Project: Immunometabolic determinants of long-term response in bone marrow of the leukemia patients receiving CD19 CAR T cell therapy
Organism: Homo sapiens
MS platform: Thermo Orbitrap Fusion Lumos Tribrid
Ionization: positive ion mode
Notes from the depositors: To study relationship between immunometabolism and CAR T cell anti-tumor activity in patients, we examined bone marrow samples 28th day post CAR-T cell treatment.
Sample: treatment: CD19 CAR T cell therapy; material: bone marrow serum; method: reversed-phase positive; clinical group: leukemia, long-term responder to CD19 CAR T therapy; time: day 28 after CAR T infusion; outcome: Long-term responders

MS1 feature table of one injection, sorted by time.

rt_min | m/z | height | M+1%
11.11 | 480.4257 | 7.2e5 | -
11.11 | 282.2792 | 4.9e6 | 19
11.11 | 457.3502 | 1.0e6 | -
11.11 | 523.3242 | 8.1e5 | -
11.11 | 441.2462 | 6.8e5 | -
11.13 | 178.2874 | 4.6e6 | -
11.13 | 535.3974 | 2.0e6 | 32
11.13 | 131.5335 | 1.5e6 | -
11.13 | 112.5194 | 8.0e5 | -
11.13 | 364.3423 | 7.6e5 | -
11.14 | 496.4208 | 2.4e6 | 24
11.14 | 765.5321 | 1.7e6 | 55
11.14 | 504.2650 | 1.4e6 | -
11.14 | 447.3468 | 1.2e6 | -
11.14 | 444.2593 | 1.2e6 | -
11.14 | 501.3945 | 9.4e5 | -
11.14 | 376.3184 | 7.0e5 | -
11.14 | 414.2489 | 6.8e5 | -
11.15 | 178.2897 | 4.4e6 | -
11.15 | 452.3947 | 2.5e6 | -
11.15 | 461.3607 | 1.1e6 | -
11.15 | 724.5016 | 7.9e5 | -
11.15 | 815.3637 | 6.8e5 | -
11.16 | 672.5261 | 1.6e6 | 55
11.16 | 372.2518 | 1.2e6 | -
11.16 | 373.2518 | 1.1e6 | -
11.16 | 436.3997 | 9.8e5 | -
11.16 | 850.5847 | 9.8e5 | -
11.16 | 484.4361 | 9.4e5 | -
11.17 | 628.4998 | 3.0e6 | -
11.17 | 582.2073 | 2.3e6 | -
11.17 | 228.6250 | 1.8e6 | -
11.17 | 223.0638 | 1.8e6 | -
11.17 | 408.3684 | 1.7e6 | -
11.17 | 248.0589 | 1.5e6 | -
11.17 | 738.5120 | 1.2e6 | -
11.17 | 575.2558 | 1.0e6 | -
11.17 | 339.1415 | 9.7e5 | -
11.17 | 438.3790 | 7.3e5 | -
11.17 | 745.8496 | 7.3e5 | -
11.18 | 227.6270 | 5.0e6 | -
11.18 | 379.2821 | 4.1e6 | -
11.18 | 563.4059 | 3.7e6 | -
11.18 | 414.2179 | 3.4e6 | 36
11.18 | 413.2190 | 2.8e6 | -
11.18 | 777.0420 | 2.1e6 | 83
11.18 | 339.2893 | 2.0e6 | -
11.18 | 598.3949 | 1.9e6 | 76
11.18 | 537.1497 | 1.5e6 | -
11.18 | 776.5416 | 1.2e6 | -
11.18 | 824.5708 | 1.1e6 | -
11.18 | 488.2849 | 8.2e5 | -
11.18 | 357.2999 | 8.1e5 | -
11.18 | 789.0435 | 7.9e5 | 108
11.19 | 265.2526 | 4.8e6 | -
11.19 | 228.1261 | 2.9e6 | -
11.19 | 584.4732 | 2.7e6 | -
11.19 | 338.1575 | 2.2e6 | 31
11.19 | 537.4132 | 1.7e6 | -
11.19 | 396.1993 | 1.7e6 | -
11.19 | 253.1045 | 1.3e6 | -
11.19 | 248.1400 | 1.0e6 | -
11.19 | 559.3970 | 1.0e6 | -
11.19 | 586.8956 | 8.2e5 | -
11.19 | 383.1679 | 7.1e5 | -
11.20 | 491.3711 | 2.0e6 | -
11.20 | 792.5497 | 1.1e6 | -
11.20 | 102.5085 | 7.9e5 | -
11.20 | 745.5188 | 6.9e5 | -
11.21 | 540.4470 | 3.7e6 | 27
11.21 | 143.9809 | 1.6e6 | -
11.21 | 274.1650 | 1.4e6 | -
11.21 | 799.3833 | 1.0e6 | -
11.21 | 815.5674 | 7.4e5 | -
11.22 | 514.2410 | 3.3e6 | 48
11.22 | 535.2523 | 1.1e6 | -
11.24 | 561.4126 | 5.2e6 | 31
11.24 | 503.4095 | 2.1e6 | -
11.24 | 596.3493 | 1.9e6 | -
11.24 | 539.4306 | 1.9e6 | -
11.24 | 166.9888 | 1.3e6 | -
11.24 | 556.4575 | 1.2e6 | -
11.24 | 882.6072 | 1.1e6 | -
11.24 | 334.9120 | 1.0e6 | -
11.24 | 319.1945 | 8.7e5 | -
11.24 | 188.9786 | 8.6e5 | -
11.24 | 748.5194 | 8.5e5 | -
11.25 | 186.9811 | 5.3e6 | -
11.25 | 140.9957 | 3.7e6 | -
11.25 | 143.9590 | 2.6e6 | -
11.25 | 226.1803 | 2.0e6 | -
11.25 | 209.1536 | 1.3e6 | -
11.25 | 433.3675 | 1.2e6 | -
11.25 | 179.1068 | 1.2e6 | -
11.25 | 747.9207 | 1.1e6 | -
11.25 | 763.0299 | 1.1e6 | -
11.25 | 560.4159 | 9.6e5 | -
11.25 | 885.4931 | 8.8e5 | -
11.25 | 191.1430 | 8.4e5 | -
11.25 | 727.5050 | 8.4e5 | -
11.25 | 116.9719 | 7.3e5 | -
11.26 | 469.3888 | 6.1e6 | 36
11.26 | 112.5195 | 1.5e6 | -
11.26 | 526.3068 | 1.2e6 | -
11.26 | 525.3071 | 8.5e5 | -
11.26 | 415.3573 | 8.2e5 | -
11.26 | 446.3114 | 8.1e5 | -
11.26 | 563.4281 | 6.0e6 | -
11.26 | 598.3653 | 1.4e6 | -
11.27 | 765.5304 | 8.2e5 | -
11.27 | 161.9696 | 7.3e5 | -
11.27 | 193.1223 | 7.0e5 | -
11.28 | 316.1756 | 1.3e6 | -
11.30 | 114.0165 | 7.9e5 | -
11.31 | 244.1908 | 1.3e6 | -
11.31 | 772.5363 | 1.0e6 | -
11.31 | 445.1777 | 1.0e6 | -
11.32 | 577.4826 | 4.0e6 | -
11.32 | 228.1960 | 2.7e6 | -
11.32 | 750.5194 | 1.0e6 | -
11.32 | 177.1275 | 7.7e5 | -
11.33 | 137.0961 | 1.7e6 | -
11.33 | 111.0804 | 9.8e5 | -
11.33 | 332.1704 | 9.5e5 | -
11.33 | 145.9544 | 9.1e5 | -
11.33 | 759.5297 | 9.0e5 | -
11.33 | 109.1012 | 8.7e5 | -
11.33 | 554.4783 | 8.5e5 | -
11.34 | 680.4797 | 1.2e6 | -
11.34 | 474.3062 | 1.1e6 | -
11.34 | 492.2806 | 1.0e6 | -
11.34 | 267.1590 | 1.0e6 | -
11.34 | 454.4254 | 8.5e5 | -
11.34 | 123.1168 | 8.3e5 | -
11.34 | 788.7482 | 7.2e5 | -
11.34 | 413.2154 | 7.1e5 | -
11.35 | 459.2661 | 2.9e6 | 38
11.35 | 504.3210 | 2.3e6 | -
11.35 | 469.3889 | 2.1e6 | -
11.35 | 704.1933 | 1.1e6 | -
11.35 | 506.3324 | 8.6e5 | -
11.35 | 406.2802 | 8.1e5 | -
11.35 | 363.2203 | 7.6e5 | -
11.35 | 402.2125 | 7.4e5 | -
11.36 | 165.1135 | 2.3e6 | -
11.36 | 139.0753 | 1.4e6 | -
11.36 | 752.5198 | 9.7e5 | -
11.36 | 576.3375 | 6.8e5 | -
11.37 | 395.2204 | 5.4e6 | 24
11.37 | 353.1572 | 2.7e6 | -
11.37 | 367.1728 | 2.1e6 | -
11.37 | 593.4774 | 1.9e6 | -
11.37 | 169.0859 | 1.8e6 | -
11.37 | 295.1156 | 1.8e6 | -
11.37 | 559.4742 | 1.3e6 | -
11.37 | 488.2854 | 1.2e6 | -
11.37 | 451.2305 | 1.2e6 | -
11.37 | 112.5196 | 1.1e6 | -
11.37 | 559.3976 | 1.1e6 | -
11.37 | 407.2045 | 1.0e6 | -
11.37 | 299.2584 | 1.0e6 | -
11.37 | 501.3943 | 9.9e5 | -
11.37 | 486.3061 | 9.1e5 | -
11.37 | 285.0945 | 8.9e5 | -
11.37 | 481.2782 | 8.5e5 | -
11.37 | 351.1415 | 8.3e5 | -
11.37 | 427.2308 | 8.1e5 | -
11.37 | 253.1432 | 8.0e5 | -
11.37 | 505.2813 | 8.0e5 | -
11.37 | 372.2016 | 7.3e5 | -
11.37 | 509.2724 | 6.8e5 | -
11.38 | 546.3547 | 3.1e6 | -
11.38 | 381.1885 | 2.6e6 | -
11.38 | 460.2908 | 1.9e6 | -
11.38 | 388.2331 | 1.8e6 | -
11.38 | 290.1601 | 1.7e6 | -
11.38 | 334.2225 | 1.6e6 | -
11.38 | 475.3768 | 1.5e6 | -
11.38 | 610.5043 | 1.4e6 | 34
11.38 | 309.1313 | 1.4e6 | -
11.38 | 330.1913 | 1.3e6 | -
11.38 | 351.1782 | 1.2e6 | -
11.38 | 586.5040 | 1.2e6 | -
11.38 | 311.1472 | 1.1e6 | -
11.38 | 758.3712 | 1.1e6 | -
11.38 | 153.0910 | 1.1e6 | -
11.38 | 762.5908 | 1.0e6 | -
11.38 | 465.2464 | 9.5e5 | -
11.38 | 498.4517 | 9.2e5 | -
11.38 | 297.1314 | 9.0e5 | -
11.38 | 376.1966 | 8.8e5 | -
11.38 | 450.2699 | 8.8e5 | -
11.38 | 441.2464 | 8.5e5 | -
11.38 | 502.3377 | 8.5e5 | -
11.38 | 239.1278 | 8.3e5 | -
11.38 | 125.0960 | 7.9e5 | -
11.38 | 185.9888 | 7.7e5 | -
11.38 | 353.1942 | 7.1e5 | -
11.39 | 395.1677 | 1.2e6 | -
11.39 | 525.3052 | 8.2e5 | -
11.39 | 460.2539 | 8.0e5 | -
11.40 | 575.4671 | 3.1e6 | 37
11.40 | 425.2150 | 1.8e6 | -
11.40 | 557.4571 | 1.2e6 | -
11.40 | 638.5355 | 1.2e6 | -
11.40 | 379.1730 | 1.1e6 | -
11.40 | 365.1940 | 1.0e6 | -
11.40 | 441.2095 | 1.0e6 | -
11.40 | 341.1573 | 1.0e6 | -
11.40 | 437.2148 | 9.5e5 | -
11.40 | 416.2283 | 9.2e5 | -
11.40 | 270.1030 | 8.6e5 | -
11.40 | 476.3219 | 8.5e5 | -
11.40 | 167.1066 | 7.6e5 | -
11.41 | 337.1626 | 1.6e6 | -
11.41 | 467.2617 | 1.0e6 | -
11.41 | 385.1835 | 7.9e5 | -
11.42 | 332.2069 | 3.1e6 | -
11.42 | 323.1467 | 2.2e6 | -
11.42 | 578.4860 | 1.8e6 | -
11.42 | 476.2856 | 1.8e6 | -
11.42 | 397.1834 | 1.7e6 | -
11.42 | 383.1678 | 1.3e6 | -
11.42 | 463.3765 | 1.3e6 | -
11.42 | 266.1387 | 1.2e6 | -
11.42 | 497.2726 | 1.2e6 | -
11.42 | 434.2387 | 1.1e6 | -
11.42 | 467.2252 | 1.0e6 | -
11.42 | 488.3216 | 1.0e6 | -
11.42 | 402.2852 | 1.0e6 | -
11.42 | 469.2411 | 9.9e5 | -
11.42 | 408.2595 | 9.6e5 | -
11.42 | 133.1011 | 9.2e5 | -
11.42 | 453.2464 | 8.9e5 | -
11.42 | 365.1570 | 8.6e5 | -
11.42 | 174.9568 | 7.6e5 | -
11.42 | 497.2361 | 7.4e5 | -
11.42 | 509.2359 | 7.4e5 | -
11.42 | 266.1657 | 7.2e5 | -
11.43 | 123.0804 | 6.5e6 | -
11.43 | 491.3708 | 4.6e6 | 27
11.43 | 318.1913 | 4.5e6 | -
11.43 | 376.2330 | 4.1e6 | -
11.43 | 535.3972 | 2.4e6 | 30
11.43 | 402.2488 | 2.2e6 | -
11.43 | 418.2438 | 2.1e6 | -
11.43 | 439.2305 | 2.0e6 | -
11.43 | 278.1387 | 2.0e6 | -
11.43 | 344.2067 | 1.9e6 | -
11.43 | 406.3294 | 1.7e6 | -
11.43 | 411.1994 | 1.7e6 | -
11.43 | 338.3419 | 1.7e6 | -
11.43 | 392.2281 | 1.6e6 | -
11.43 | 360.2018 | 1.6e6 | -
11.43 | 334.1861 | 1.5e6 | -
11.43 | 448.2543 | 1.5e6 | -
11.43 | 314.1964 | 1.4e6 | -
11.43 | 613.4441 | 1.2e6 | -
11.43 | 453.2097 | 1.2e6 | -
11.43 | 355.1734 | 1.2e6 | -
11.43 | 392.2644 | 1.1e6 | -
11.43 | 430.2437 | 1.1e6 | -
11.43 | 481.2412 | 1.0e6 | -
11.43 | 415.3421 | 1.0e6 | -
11.43 | 446.2387 | 9.8e5 | -
11.43 | 423.1993 | 9.7e5 | -
11.43 | 495.2579 | 9.6e5 | -
11.43 | 119.0855 | 9.0e5 | -
11.43 | 635.4852 | 8.8e5 | -
11.43 | 532.3118 | 8.4e5 | -
11.43 | 439.1942 | 8.2e5 | -
11.43 | 378.2487 | 8.0e5 | -
11.43 | 386.2174 | 7.9e5 | -
11.43 | 109.0648 | 7.8e5 | -
11.43 | 451.1940 | 7.7e5 | -
11.43 | 513.2666 | 7.5e5 | -
11.43 | 425.2521 | 7.4e5 | -
11.43 | 427.1941 | 7.4e5 | -
11.43 | 346.2224 | 4.6e6 | 18
11.43 | 473.2815 | 3.9e6 | -
11.43 | 362.2174 | 3.8e6 | -
11.43 | 561.4125 | 3.4e6 | 29
11.43 | 404.2645 | 3.4e6 | -
11.43 | 390.2488 | 3.3e6 | 22
11.43 | 518.3389 | 2.4e6 | -
11.43 | 383.2049 | 1.7e6 | -
11.43 | 339.1415 | 1.4e6 | -
11.43 | 364.2331 | 1.4e6 | -
11.43 | 395.2046 | 1.4e6 | -
11.43 | 633.4702 | 1.3e6 | -
11.43 | 458.2751 | 1.3e6 | -
11.43 | 515.3709 | 1.2e6 | -
11.43 | 506.2961 | 1.2e6 | -
11.43 | 350.2174 | 1.1e6 | -
11.43 | 369.1887 | 1.0e6 | -
11.43 | 400.2331 | 9.3e5 | -
11.43 | 502.3014 | 9.3e5 | -
11.43 | 414.2489 | 8.8e5 | -
11.43 | 381.1520 | 8.5e5 | -
11.43 | 1054.2963 | 8.4e5 | -
11.43 | 325.1259 | 8.4e5 | -
11.43 | 685.4357 | 8.4e5 | -
11.43 | 533.3816 | 8.1e5 | -
11.43 | 369.1522 | 8.1e5 | -
11.43 | 367.2097 | 7.9e5 | -
11.43 | 547.3576 | 7.7e5 | -
11.43 | 504.2807 | 7.6e5 | -
11.43 | 1297.3626 | 7.5e5 | -
11.43 | 411.1628 | 7.4e5 | -
11.43 | 1056.2959 | 7.4e5 | -
11.43 | 342.2273 | 7.2e5 | -
11.43 | 151.1118 | 7.0e5 | -
11.44 | 617.4745 | 5.8e6 | 41
11.44 | 828.5515 | 3.9e6 | 58
11.44 | 517.3867 | 3.5e6 | 27
11.44 | 589.4442 | 3.2e6 | 40
11.44 | 830.5658 | 3.2e6 | 46
11.44 | 778.5358 | 2.6e6 | 54
11.44 | 482.3242 | 2.3e6 | -
11.44 | 149.0961 | 2.2e6 | -
11.44 | 543.4021 | 2.1e6 | -
11.44 | 374.2537 | 2.1e6 | -
11.44 | 545.4179 | 2.0e6 | -
11.44 | 541.3864 | 2.0e6 | -
11.44 | 388.2696 | 1.7e6 | -
11.44 | 519.4036 | 1.6e6 | -
11.44 | 523.4354 | 1.5e6 | -
11.44 | 725.3623 | 1.4e6 | -
11.44 | 724.3631 | 1.4e6 | -
11.44 | 490.3014 | 1.3e6 | -
11.44 | 339.1805 | 1.3e6 | -
11.44 | 444.2957 | 1.3e6 | -
11.44 | 802.5361 | 1.3e6 | -
11.44 | 483.2567 | 1.1e6 | -
11.44 | 754.5374 | 1.1e6 | -
11.44 | 320.2070 | 1.1e6 | -
11.44 | 792.5503 | 1.1e6 | -
11.44 | 477.3933 | 1.1e6 | -
11.44 | 725.5569 | 9.6e5 | -
11.44 | 421.2202 | 9.1e5 | -
11.44 | 444.2594 | 9.0e5 | -
11.44 | 492.3170 | 8.5e5 | -
11.44 | 479.2623 | 8.2e5 | -
11.44 | 472.2906 | 7.7e5 | -
11.44 | 768.5533 | 6.8e5 | -
11.45 | 360.2381 | 3.1e6 | 19
11.45 | 420.2595 | 3.0e6 | 27
11.45 | 679.4403 | 2.9e6 | -
11.45 | 432.2593 | 2.3e6 | -
11.45 | 446.2750 | 2.1e6 | -
11.45 | 448.2907 | 2.0e6 | 32
11.45 | 462.2701 | 1.8e6 | -
11.45 | 495.4045 | 1.8e6 | -
11.45 | 348.2017 | 1.8e6 | -
11.45 | 358.2225 | 1.7e6 | -
11.45 | 374.2173 | 1.6e6 | -
11.45 | 464.2849 | 1.5e6 | -
11.45 | 390.2123 | 1.3e6 | -
11.45 | 998.2881 | 1.2e6 | 93
11.45 | 478.3010 | 1.2e6 | -
11.45 | 731.5015 | 1.2e6 | -
11.45 | 409.2201 | 1.1e6 | -
11.45 | 511.2512 | 1.1e6 | -
11.45 | 674.4824 | 1.1e6 | -
11.45 | 409.1836 | 1.1e6 | -
11.45 | 520.3117 | 1.1e6 | -
11.45 | 505.4248 | 1.1e6 | -
11.45 | 344.2432 | 1.0e6 | -
11.45 | 348.2382 | 1.0e6 | -
11.45 | 386.2538 | 1.0e6 | -
11.45 | 436.2543 | 1.0e6 | -
11.45 | 474.2695 | 1.0e6 | -
11.45 | 752.5191 | 9.8e5 | -
11.45 | 489.3556 | 9.6e5 | -
11.45 | 425.1785 | 8.7e5 | -
11.45 | 377.2363 | 8.2e5 | -
11.45 | 362.2537 | 8.1e5 | -
11.45 | 422.2752 | 8.0e5 | -
11.45 | 136.0215 | 7.5e5 | -
11.45 | 499.2513 | 7.3e5 | -
11.45 | 558.4727 | 7.3e5 | -
11.45 | 309.1688 | 7.2e5 | -
11.45 | 631.4553 | 7.1e5 | -
11.45 | 1001.2871 | 6.9e5 | -
11.46 | 302.1965 | 2.6e6 | -
11.46 | 406.2437 | 2.2e6 | -
11.46 | 418.2801 | 1.7e6 | -
11.46 | 118.0651 | 1.6e6 | -
11.46 | 430.2802 | 1.2e6 | -
11.46 | 423.2360 | 9.6e5 | -
11.46 | 405.2676 | 8.2e5 | -
11.46 | 512.4314 | 8.0e5 | -
11.46 | 295.1523 | 7.4e5 | -
11.46 | 207.1744 | 7.3e5 | -
11.47 | 416.2645 | 1.5e6 | 37
11.47 | 462.3063 | 1.4e6 | -
11.47 | 421.3681 | 8.3e5 | -
11.47 | 346.1860 | 7.3e5 | -
11.48 | 330.2276 | 1.7e6 | -
11.48 | 1000.2871 | 1.5e6 | -
